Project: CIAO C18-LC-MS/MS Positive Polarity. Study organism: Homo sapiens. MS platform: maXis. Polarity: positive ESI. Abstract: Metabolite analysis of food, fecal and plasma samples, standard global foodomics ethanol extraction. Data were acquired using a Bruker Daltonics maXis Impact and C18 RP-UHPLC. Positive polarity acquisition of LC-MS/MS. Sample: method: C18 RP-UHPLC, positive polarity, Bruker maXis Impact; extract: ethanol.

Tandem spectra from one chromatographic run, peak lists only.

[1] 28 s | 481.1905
(481.1908 1000)
(253.1433 73)
(463.1795 73)
(295.1537 71)
(195.1051 69)
(267.1249 68)
(421.1677 57)
(237.1092 57)
(251.1233 57)
(193.0818 51)
(295.1152 48)
(307.1250 45)
(209.0747 43)
(153.0431 41)
(237.0875 40)
(120.0833 38)
(175.1099 33)
(269.1389 33)
(179.1066 32)
(235.1263 32)
(123.0796 31)
(262.1022 31)
(239.1278 31)
(307.0696 31)
(244.0590 30)

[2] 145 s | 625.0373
(622.0291 1000)
(623.0320 189)
(540.0062 125)
(477.9897 45)
(558.0170 41)

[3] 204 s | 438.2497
(438.2497 1000)
(402.2271 379)
(420.2375 377)
(403.2357 124)
(251.1252 93)
(384.2153 81)
(421.2450 73)
(422.2469 52)
(283.1709 45)
(277.1385 43)
(195.1009 42)
(237.1579 41)
(283.1497 35)
(199.0269 34)
(209.0774 34)
(342.2099 34)
(146.1051 32)
(225.0526 32)
(169.1003 31)
(267.1232 31)
(250.1082 31)
(253.1440 31)
(121.1045 30)
(237.1113 30)
(153.0430 29)
(253.1111 29)
(279.1510 27)
(300.1663 27)
(265.1592 27)
(119.0908 26)
(259.1051 26)

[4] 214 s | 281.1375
(136.0769 1000)
(205.0715 773)
(107.0740 295)
(122.0612 185)
(120.0819 137)
(123.0796 97)
(222.0762 78)
(190.0514 74)
(281.1362 73)
(223.0931 66)
(220.0549 64)
(97.0673 59)
(106.0688 59)
(108.0806 53)
(139.0090 48)
(279.0916 47)
(279.1538 42)
(163.0810 41)
(137.0810 37)
(119.0862 34)
(159.1218 33)
(177.1253 33)
(191.1093 32)
(219.0950 32)
(166.0867 31)

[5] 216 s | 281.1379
(136.0769 1000)
(205.0722 557)
(122.0597 215)
(107.0737 154)
(123.0806 130)
(120.0809 111)
(209.0773 75)
(237.1060 69)
(185.0677 65)
(201.0470 65)
(281.1345 62)
(166.0870 61)
(159.1198 58)
(235.0900 55)
(190.0534 48)
(279.1201 47)
(222.0791 47)
(97.0665 45)
(184.0599 44)
(220.0647 41)
(263.0825 40)
(137.0586 37)
(221.1134 35)
(238.1061 34)
(237.0651 33)

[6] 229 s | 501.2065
(483.1949 1000)
(248.0740 268)
(484.1957 262)
(222.0583 215)
(274.0885 213)
(272.0768 164)
(501.2104 137)
(249.0776 114)
(327.1300 100)
(352.1399 100)
(437.1846 97)
(441.1844 96)
(287.1020 83)
(406.1470 83)
(485.1954 82)
(411.1767 82)
(254.0963 80)
(424.1610 79)
(378.1519 77)
(328.1367 75)
(366.1545 72)
(137.0608 68)
(326.1239 68)
(294.1321 66)
(365.1412 64)
(442.1895 64)
(499.2728 59)
(123.0422 57)
(266.0996 56)
(455.1996 54)
(254.1482 53)
(438.1971 50)
(253.1496 49)
(256.1159 49)
(342.1458 44)
(367.1552 42)

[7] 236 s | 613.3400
(613.3394 1000)
(341.1579 158)
(329.1557 129)
(209.0803 112)
(309.1320 100)
(353.1556 75)
(297.1279 67)
(279.1215 59)
(311.1487 57)
(610.2993 57)
(369.1472 55)
(295.1128 55)
(223.0964 54)
(371.1657 51)
(309.1670 48)
(367.1824 46)
(313.1683 45)
(325.1253 44)
(237.1116 43)
(283.1230 42)
(295.1507 40)
(357.1619 40)
(558.0070 40)
(293.1389 39)
(164.0712 39)
(155.1075 38)
(370.1839 38)
(183.0677 38)
(313.1382 37)
(267.1245 36)
(339.1445 36)
(323.1425 32)
(169.0239 32)
(327.1434 31)
(290.1616 31)
(325.1639 31)

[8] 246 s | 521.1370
(321.1392 1000)
(339.1497 894)
(296.1077 706)
(278.0971 441)
(478.0949 284)
(153.0494 258)
(155.0020 250)
(322.1400 179)
(521.1370 164)
(365.1284 159)
(340.1526 151)
(322.0870 150)
(276.1174 137)
(349.1340 131)
(279.0830 130)
(155.0651 123)
(185.0931 117)
(297.1103 117)
(480.0930 111)
(263.1273 73)
(479.0969 69)
(112.0226 69)
(199.0554 64)
(181.0447 63)
(251.0853 60)
(182.9968 60)
(156.9992 58)
(142.0873 56)
(304.1136 52)
(129.0226 49)
(323.1357 49)
(276.0813 42)
(375.1125 41)
(503.1272 39)
(293.1445 38)
(341.1482 38)

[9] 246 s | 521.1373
(321.1392 1000)
(339.1496 780)
(296.1075 683)
(278.0972 472)
(153.0493 303)
(155.0017 281)
(478.0955 247)
(322.1403 168)
(322.0868 161)
(276.1185 156)
(279.0830 145)
(521.1362 138)
(365.1290 137)
(185.0934 135)
(340.1521 134)
(155.0653 130)
(349.1338 110)
(297.1106 107)
(480.0927 103)
(112.0229 95)
(251.0863 92)
(263.1279 74)
(156.9991 74)
(181.0443 65)
(142.0879 64)
(199.0553 64)
(323.1359 63)
(479.0983 60)
(182.9968 58)
(129.0225 56)
(304.1133 55)
(276.0813 45)
(198.0710 43)
(303.1285 43)
(319.1236 40)
(341.1494 40)

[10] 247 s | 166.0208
(166.0207 1000)
(137.0181 574)
(134.0487 422)
(138.0244 119)
(135.0527 85)
(108.0453 72)
(80.0515 71)
(81.0368 64)
(133.0414 63)
(139.0087 53)
(106.0332 48)
(138.0013 46)
(105.0456 40)
(111.0133 40)
(84.9616 38)
(121.0417 36)
(124.0878 29)
(123.0808 25)
(148.0112 24)
(107.0356 20)
(109.0668 20)
(79.0443 19)

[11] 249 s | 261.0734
(155.0022 1000)
(185.0928 259)
(156.9997 256)
(111.9963 238)
(130.0066 209)
(205.0805 176)
(112.0225 132)
(177.0499 121)
(156.0058 112)
(153.0484 104)
(132.0042 104)
(122.0601 101)
(96.0833 88)
(113.9935 79)
(251.0830 74)
(129.0228 74)
(142.0882 72)
(123.0832 65)
(233.0751 58)
(131.0173 57)
(109.0681 50)
(155.0661 44)
(137.0983 42)
(139.0078 36)
(135.0783 32)
(94.0690 32)

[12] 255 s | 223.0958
(192.0815 1000)
(177.1031 688)
(195.1139 250)
(193.0871 238)
(165.0721 175)
(178.1055 95)
(149.1085 88)
(190.0669 82)
(148.0624 79)
(191.0743 76)
(166.0727 56)
(196.1160 54)
(123.0814 52)
(109.1058 51)
(149.0725 44)
(194.0990 41)
(152.0631 39)
(93.0597 38)
(142.0453 35)
(163.1153 33)

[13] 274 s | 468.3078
(468.3064 1000)
(156.0779 427)
(110.0721 323)
(422.3016 256)
(345.1464 164)
(423.3017 80)
(109.1020 65)
(180.1027 53)
(277.2161 47)
(281.1350 46)
(112.0876 45)
(223.0954 44)
(346.1311 44)
(267.1206 44)
(209.0776 44)
(157.0797 38)
(278.2218 34)
(171.1077 34)
(107.0897 33)
(125.0965 31)
(295.2314 30)
(111.0778 29)
(424.3174 28)
(155.1056 28)
(328.1215 27)
(123.0798 25)
(139.0058 25)
(323.1580 24)
(123.0419 24)
(237.1085 24)
(111.0548 22)
(99.0439 22)
(179.0680 21)
(253.1393 19)
(265.1051 19)
(135.1188 19)

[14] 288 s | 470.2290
(345.1458 1000)
(346.1503 226)
(123.0424 130)
(209.0803 125)
(281.1343 55)
(180.1024 53)
(239.1241 53)
(317.1512 51)
(267.1177 50)
(207.1016 50)
(283.1212 49)
(468.3118 47)
(237.1073 44)
(181.0815 43)
(123.0831 39)
(325.1562 39)
(265.1096 38)
(309.1263 37)
(137.0588 37)
(343.1670 37)
(183.0602 36)
(251.0892 36)
(223.0955 36)
(347.1510 34)
(193.0838 33)
(166.0509 32)
(299.1415 31)
(323.1455 30)

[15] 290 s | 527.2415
(286.1090 1000)
(400.1391 351)
(402.1566 331)
(287.1154 290)
(209.0804 218)
(258.1138 173)
(267.1217 152)
(152.0358 117)
(288.1231 98)
(223.0943 96)
(180.1026 88)
(512.2270 86)
(403.1609 86)
(197.0802 82)
(193.0850 71)
(181.0819 71)
(325.1704 67)
(253.1455 66)
(259.1190 64)
(249.1090 63)
(401.1401 61)
(209.1266 60)
(359.1901 60)
(123.0419 58)
(283.1137 57)
(525.2515 56)
(152.0738 55)
(295.1170 54)
(123.0798 53)
(430.3402 52)
(218.0822 52)
(404.1667 51)
(281.1389 50)
(269.1349 49)
(222.1170 48)
(265.1035 48)

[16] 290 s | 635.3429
(387.1927 1000)
(388.1965 260)
(464.2182 231)
(465.2250 217)
(510.2617 166)
(589.3010 137)
(511.2670 132)
(466.2320 113)
(348.2066 66)
(357.1466 64)
(358.1501 52)
(512.2712 47)
(421.2381 44)
(386.1826 35)
(392.2003 33)
(389.1950 32)
(406.2143 31)

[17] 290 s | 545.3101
(421.2368 1000)
(420.2290 329)
(419.2209 315)
(271.1462 297)
(422.2406 269)
(297.1619 234)
(545.3112 229)
(406.2156 159)
(298.1689 146)
(543.2980 83)
(418.2122 74)
(209.0816 59)
(404.1966 57)
(123.0427 56)
(272.1516 54)
(423.2453 47)
(407.2178 39)
(281.1365 38)
(405.2020 35)
(295.1506 33)
(237.1095 32)
(223.0952 30)

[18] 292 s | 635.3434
(387.1933 1000)
(464.2207 295)
(465.2248 257)
(388.1954 243)
(510.2608 160)
(511.2662 132)
(589.3024 121)
(466.2308 89)
(357.1469 73)
(421.2393 56)
(590.3033 52)
(348.2117 45)
(406.2165 41)
(386.1843 38)
(508.2039 34)

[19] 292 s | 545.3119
(421.2365 1000)
(419.2213 568)
(420.2275 429)
(271.1463 403)
(297.1615 364)
(422.2403 351)
(298.1666 281)
(406.2125 207)
(545.3112 187)
(418.2152 113)
(404.1969 95)
(543.3000 93)
(299.1700 81)
(123.0425 67)
(272.1499 66)
(407.2140 49)
(195.0986 45)
(405.1980 40)
(423.2393 40)
(237.1109 37)
(209.0799 37)

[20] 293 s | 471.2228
(345.1462 1000)
(346.1485 230)
(209.0814 152)
(123.0430 151)
(344.1495 141)
(197.0800 126)
(283.1166 120)
(211.0957 108)
(471.2222 101)
(123.0816 98)
(181.0847 97)
(237.1106 96)
(139.0763 92)
(109.0681 89)
(267.1193 81)
(295.1563 80)
(180.1060 77)
(284.1195 75)
(169.0879 71)
(137.0587 69)
(223.0951 68)
(195.1022 67)
(406.3101 67)
(193.0879 66)
(251.1315 64)
(239.0828 59)
(125.0609 58)
(159.1220 57)
(253.1478 57)
(452.3092 57)
(191.0659 55)
(311.1475 53)
(325.1292 53)
(225.0892 52)
(157.0615 51)
(97.0669 50)

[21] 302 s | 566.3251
(450.3491 1000)
(468.3583 913)
(469.3625 314)
(451.3519 250)
(112.0878 136)
(412.3201 66)
(267.1167 65)
(470.3628 57)
(452.3538 54)
(510.2885 54)
(181.0852 53)
(123.0438 52)
(486.3694 51)
(323.1502 48)
(295.1194 48)
(295.1535 40)
(255.2112 40)
(293.1356 33)
(95.0872 33)
(321.2572 31)

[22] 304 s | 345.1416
(201.0479 1000)
(166.0790 560)
(203.0436 319)
(165.0728 140)
(202.0515 133)
(167.0813 77)
(109.0669 72)
(293.2131 58)
(135.1186 53)
(123.0425 46)
(204.0477 44)
(145.1017 38)
(123.0806 37)
(81.0715 35)
(109.1034 35)
(193.0775 35)
(173.1289 31)

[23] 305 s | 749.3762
(207.0928 1000)
(429.2036 891)
(180.1029 671)
(303.1718 364)
(447.2139 304)
(430.2069 259)
(235.0993 223)
(195.1122 128)
(208.0956 107)
(448.2176 94)
(181.1078 94)
(304.1767 57)
(124.0775 45)
(179.0857 43)
(123.0426 39)
(178.0788 37)
(431.2094 37)

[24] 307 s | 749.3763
(207.0930 1000)
(429.2040 981)
(180.1035 674)
(303.1713 391)
(447.2142 341)
(430.2066 273)
(208.0968 164)
(235.0990 142)
(195.1135 127)
(448.2175 105)
(304.1754 78)
(181.1052 71)
(179.0880 64)
(124.0770 58)
(236.1027 44)
(431.2089 39)
(357.2092 32)

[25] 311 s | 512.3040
(414.3371 1000)
(255.2111 474)
(415.3415 325)
(339.2693 232)
(413.2681 182)
(209.0786 128)
(256.2145 108)
(123.0426 106)
(340.2734 97)
(181.0846 86)
(267.1183 81)
(281.1375 76)
(283.1131 71)
(396.3266 69)
(197.0779 63)
(325.1635 61)
(137.0580 60)
(416.3420 59)
(295.1146 59)
(223.0939 53)
(237.1096 53)
(251.0938 52)
(123.0819 50)
(309.1312 47)
(351.2650 46)
(125.0243 44)
(195.1004 44)
(121.1004 41)
(265.1059 40)
(309.1700 40)
(157.1012 39)
(281.1046 39)
(385.1297 39)
(251.1246 39)
(414.2682 38)
(253.1969 38)

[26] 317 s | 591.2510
(466.1511 1000)
(467.1542 288)
(330.0961 165)
(343.1652 134)
(440.2245 131)
(465.1440 128)
(464.2189 78)
(466.2220 66)
(589.2173 64)
(301.0721 63)
(165.0193 59)
(250.1031 58)
(197.0799 56)
(329.0909 55)
(441.2261 55)
(331.1042 54)
(465.2267 49)
(468.1597 49)
(166.0873 48)
(123.0423 47)
(181.0840 45)
(589.3049 41)
(344.1696 41)
(292.1524 40)
(255.1235 33)
(303.1709 33)

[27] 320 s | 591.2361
(466.1503 1000)
(467.1540 283)
(330.0980 201)
(465.1414 125)
(343.1663 103)
(468.1614 79)
(329.0899 69)
(180.1031 50)
(464.2178 41)
(465.2263 40)
(301.0721 38)
(589.2158 38)
(123.0425 38)
(166.0869 37)
(328.0831 33)
(165.0200 31)

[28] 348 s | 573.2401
(438.2082 1000)
(573.2385 693)
(292.1493 660)
(290.1366 478)
(308.1449 432)
(250.1057 352)
(439.2097 351)
(420.1992 344)
(181.0849 332)
(123.0429 275)
(209.0780 213)
(464.1858 210)
(293.1531 182)
(255.1217 173)
(123.0802 172)
(291.1372 171)
(436.1953 164)
(137.0592 161)
(197.0785 159)
(309.1674 153)
(237.1097 148)
(329.1539 133)
(306.1331 132)
(251.1259 131)
(294.1342 125)
(221.1182 114)
(115.0768 112)
(318.1679 112)
(316.1525 108)
(266.0962 101)
(223.0959 101)
(278.1378 96)
(271.1150 96)
(402.1866 94)
(97.0669 93)
(316.1153 91)

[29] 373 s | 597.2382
(597.2369 1000)
(488.1860 289)
(209.0790 196)
(181.0851 192)
(123.0825 130)
(295.1180 124)
(295.1543 115)
(123.0422 114)
(323.1470 93)
(579.2250 87)
(267.1202 87)
(195.1020 84)
(535.2408 79)
(137.0592 77)
(277.1410 69)
(329.1560 69)
(283.1168 68)
(205.0826 65)
(311.1467 65)
(253.1396 64)
(263.1275 64)
(353.1903 63)
(325.1679 62)
(337.1967 62)
(309.1357 62)
(279.1243 62)
(595.3022 62)
(237.1121 59)
(235.1335 59)
(97.0646 56)
(211.0953 55)
(169.0856 55)
(177.0902 54)
(281.1410 53)
(125.0240 51)
(251.0910 51)

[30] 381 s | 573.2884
(438.2090 1000)
(292.1515 761)
(290.1346 711)
(464.1883 500)
(420.1991 498)
(439.2088 425)
(123.0426 365)
(250.1028 336)
(197.0799 215)
(137.0585 212)
(195.1013 204)
(181.0861 200)
(308.1457 199)
(465.1897 181)
(293.1589 148)
(316.1556 145)
(255.1224 136)
(316.1118 124)
(237.1101 122)
(318.1627 118)
(253.1413 117)
(283.1166 117)
(313.1631 113)
(177.0871 112)
(329.1561 111)
(99.0456 105)
(123.0803 105)
(113.0596 104)
(402.1904 103)
(97.0658 102)
(330.1666 99)
(251.1185 99)
(436.1865 99)
(278.1335 96)
(269.1389 94)
(446.1766 92)

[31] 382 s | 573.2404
(438.2078 1000)
(292.1501 650)
(573.2375 546)
(290.1355 483)
(250.1042 438)
(464.1865 437)
(439.2125 330)
(420.1976 230)
(293.1548 202)
(123.0430 169)
(465.1901 151)
(316.1146 148)
(137.0590 118)
(181.0855 107)
(318.1677 107)
(197.0799 103)
(329.1577 103)
(402.1873 100)
(446.1787 100)
(316.1557 88)
(291.1393 84)
(195.0999 82)
(317.1191 81)
(421.2047 80)
(237.1113 78)
(440.2198 75)
(251.1117 66)
(179.1059 63)
(311.1500 58)
(255.1220 57)
(113.0605 56)
(209.0793 56)
(466.1973 55)
(177.0909 54)
(267.1214 54)
(278.1329 50)

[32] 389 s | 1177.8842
(357.2802 1000)
(358.2836 275)
(375.2903 178)
(785.5922 129)
(786.5961 66)
(339.2699 61)
(376.2946 43)
(359.2878 36)

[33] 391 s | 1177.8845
(357.2803 1000)
(358.2832 275)
(785.5956 134)
(375.2911 91)
(786.6044 56)
(359.2856 48)
(622.0261 40)
(339.2693 39)
(155.0719 37)
(767.5820 36)

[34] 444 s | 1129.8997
(359.2956 1000)
(360.2990 263)
(341.2851 141)
(323.2749 48)
(342.2883 37)
(361.3020 33)
(195.1392 32)

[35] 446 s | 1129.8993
(359.2953 1000)
(360.2989 268)
(341.2851 142)
(323.2747 50)
(342.2878 37)
(263.2022 35)
(361.3022 32)
(249.1860 32)

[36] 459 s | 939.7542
(639.4872 1000)
(640.4911 418)
(357.2328 320)
(339.2220 208)
(641.4921 102)
(375.2437 77)
(358.2375 66)
(340.2251 42)

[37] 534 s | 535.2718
(535.2711 1000)
(255.1203 131)
(137.0587 109)
(123.0423 107)
(197.0802 105)
(533.3795 104)
(181.0853 91)
(507.2768 83)
(137.0985 73)
(109.1026 71)
(195.1001 69)
(123.0802 67)
(142.0274 65)
(447.2235 64)
(237.1123 62)
(271.1179 58)
(251.1272 58)
(279.1221 58)
(295.1173 56)
(149.1342 55)
(193.0830 53)
(97.0671 53)
(265.1039 50)
(165.0930 49)
(211.0961 47)
(295.1527 47)
(95.0877 47)
(533.3047 46)
(532.4146 44)
(123.1170 42)
(223.0949 42)
(221.1178 41)
(213.1135 41)
(179.0690 40)
(153.0544 40)
(153.0935 40)

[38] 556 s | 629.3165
(329.1569 1000)
(123.0433 754)
(181.0844 571)
(255.1230 521)
(197.0794 491)
(341.1586 485)
(137.0590 468)
(209.0807 432)
(179.0685 389)
(193.0853 370)
(195.1012 337)
(313.1623 333)
(251.1255 333)
(325.1618 323)
(179.1064 313)
(309.1321 291)
(311.1480 287)
(323.1497 287)
(237.1121 262)
(183.0647 259)
(295.1502 253)
(297.1312 248)
(283.1164 241)
(211.0958 235)
(629.3239 230)
(253.1439 223)
(223.0942 222)
(138.0660 220)
(121.0654 207)
(627.4565 205)
(123.0808 203)
(235.1312 191)
(381.1871 189)
(627.3461 187)
(267.1177 186)
(385.1879 182)

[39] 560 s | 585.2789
(299.1402 1000)
(123.0425 154)
(300.1409 131)
(209.0804 128)
(181.0847 120)
(329.1577 117)
(325.1625 95)
(197.0799 88)
(137.0588 85)
(313.1654 79)
(255.1229 76)
(341.1577 75)
(301.1526 69)
(339.1440 67)
(237.1118 67)
(207.1012 58)
(281.1379 56)
(223.0943 55)
(323.1514 55)
(211.0957 54)
(123.0815 51)
(558.0186 48)
(327.1443 48)
(183.0651 47)
(311.1463 47)
(279.1225 46)
(267.1225 44)
(253.1061 44)
(253.1467 40)
(109.1020 39)
(297.1328 38)
(137.0979 38)
(139.0754 38)
(283.1196 37)
(193.0857 37)
(163.0745 35)

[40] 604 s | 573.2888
(329.1585 1000)
(123.0432 776)
(181.0845 720)
(571.4702 667)
(255.1206 636)
(137.0582 573)
(197.0793 541)
(123.0810 512)
(313.1649 494)
(195.1005 454)
(97.0661 421)
(209.0798 406)
(139.0756 394)
(183.0627 351)
(311.1455 305)
(267.1234 287)
(223.0954 286)
(253.1066 266)
(237.1118 258)
(111.0810 239)
(271.1177 232)
(177.0902 228)
(253.1404 223)
(279.1183 218)
(193.0856 213)
(99.0447 212)
(211.0950 212)
(341.1606 209)
(295.1549 204)
(121.1039 200)
(179.1065 200)
(137.0968 200)
(251.1216 199)
(323.1471 196)
(269.1378 194)
(109.0654 193)
